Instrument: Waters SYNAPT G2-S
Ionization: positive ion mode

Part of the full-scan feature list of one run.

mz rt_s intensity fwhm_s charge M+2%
303.884 826 1.1e3 36 - -
101.941 826 1.1e3 55 - -
411.756 826 8.8e2 32 - -
392.814 826 8.2e2 36 - -
219.899 826 8.2e2 24 - -
246.865 826 6.1e2 31 - -
258.886 826 5.8e2 28 - -
210.937 826 4.4e2 24 - -
136.463 826 3.8e2 28 - -
238.936 826 3.6e2 31 - -
157.898 826 3.1e2 36 - -
270.906 826 2.9e2 28 - -
101.987 826 2.5e2 24 - -
115.940 826 2.1e2 34 - -
128.951 826 2.0e2 34 - -
262.857 829 2.1e3 39 1 -
191.941 829 1.9e3 55 - -
307.860 829 1.2e3 71 - -
145.930 829 9.6e2 55 - -
135.993 829 9.3e2 36 - -
218.867 829 8.0e2 32 - -
197.908 829 6.6e2 63 - -
246.863 829 5.7e2 43 - -
192.922 829 5.5e2 28 - -
188.939 829 4.9e2 70 - -
326.866 829 4.2e2 20 - -
114.959 829 3.8e2 36 - -
187.405 829 3.1e2 20 - -
140.972 829 3.0e2 36 - -
112.979 829 2.9e2 23 - -
190.873 829 2.6e2 23 - -
280.097 829 2.6e2 47 - -
408.853 829 2.4e2 34 - -
156.968 829 2.4e2 24 - -
295.836 829 2.4e2 28 - -
331.844 829 2.3e2 28 - -
246.910 829 2.2e2 28 - -
289.911 829 2.1e2 44 - -
167.918 834 2.3e3 55 - -
276.886 834 9.0e2 39 - -
234.863 834 8.1e2 31 - -
114.963 834 6.5e2 39 - -
385.839 834 5.5e2 39 - -
234.943 834 5.4e2 28 - -
233.877 834 4.3e2 28 - -
138.964 834 3.9e2 49 - -
157.962 834 3.7e2 23 - -
176.935 834 3.3e2 28 - -
240.391 834 3.2e2 32 - -
325.868 834 3.0e2 43 - -
177.966 834 3.0e2 39 - -
174.938 834 2.9e2 28 - -
205.415 834 2.8e2 28 - -
425.781 834 2.7e2 28 - -
412.765 834 2.4e2 20 - -
171.422 834 2.1e2 28 - -
207.985 834 2.0e2 28 - -
183.958 834 2.0e2 47 - -
226.395 834 2.0e2 32 - -
119.090 834 1.6e2 31 - -
219.935 837 6.0e2 31 - -
150.915 837 4.9e2 63 - -
322.889 837 4.7e2 52 - -
367.829 837 4.6e2 43 - -
179.066 837 3.3e2 24 - -
207.935 837 2.6e2 28 - -
124.978 837 2.5e2 39 - -
386.835 837 2.4e2 47 - -
310.939 837 2.4e2 31 - -
173.985 837 2.2e2 36 - -
263.870 837 2.2e2 28 - -
339.898 837 1.7e2 36 - -
276.883 842 8.6e2 43 - -
172.862 842 5.1e2 36 - -
288.917 842 4.3e2 47 - -
193.931 842 3.8e2 63 - -
130.979 842 2.4e2 31 - -
178.909 842 2.3e2 80 - -
402.806 842 2.2e2 20 - -
113.953 842 1.7e2 39 - -
177.922 842 1.7e2 52 - -
185.888 842 1.5e2 31 - -
287.921 845 3.9e2 39 - -
211.930 845 2.3e2 32 - -
212.940 845 2.3e2 39 - -
393.817 845 1.5e2 39 - -
169.907 850 4.3e2 20 - -
248.896 850 2.1e2 28 - -
274.889 850 1.4e2 20 - -
281.847 853 4.4e2 24 - -
195.930 853 2.2e2 39 - -
194.937 853 2.0e2 34 - -
334.821 853 2.0e2 39 - -
308.866 853 1.6e2 55 - -
264.936 853 1.6e2 44 - -
309.937 857 9.9e2 78 - -
207.110 861 3.7e2 52 - -
192.932 861 3.4e2 67 - -
357.847 861 3.2e2 31 - -
252.900 861 2.2e2 36 - -
339.832 861 2.2e2 55 - -
289.919 861 2.1e2 34 - -
359.839 861 1.8e2 40 - -
189.937 861 1.8e2 36 - -
263.864 861 1.6e2 23 - -
464.777 861 1.6e2 28 - -
401.806 861 1.3e2 28 - -
156.041 865 2.8e2 23 - -
293.856 865 2.1e2 75 - -
158.005 865 1.7e2 36 - -
247.881 869 1.4e2 24 - -
144.982 873 2.3e2 23 - -
325.874 877 1.8e2 34 - -
125.071 877 1.6e2 15 - -
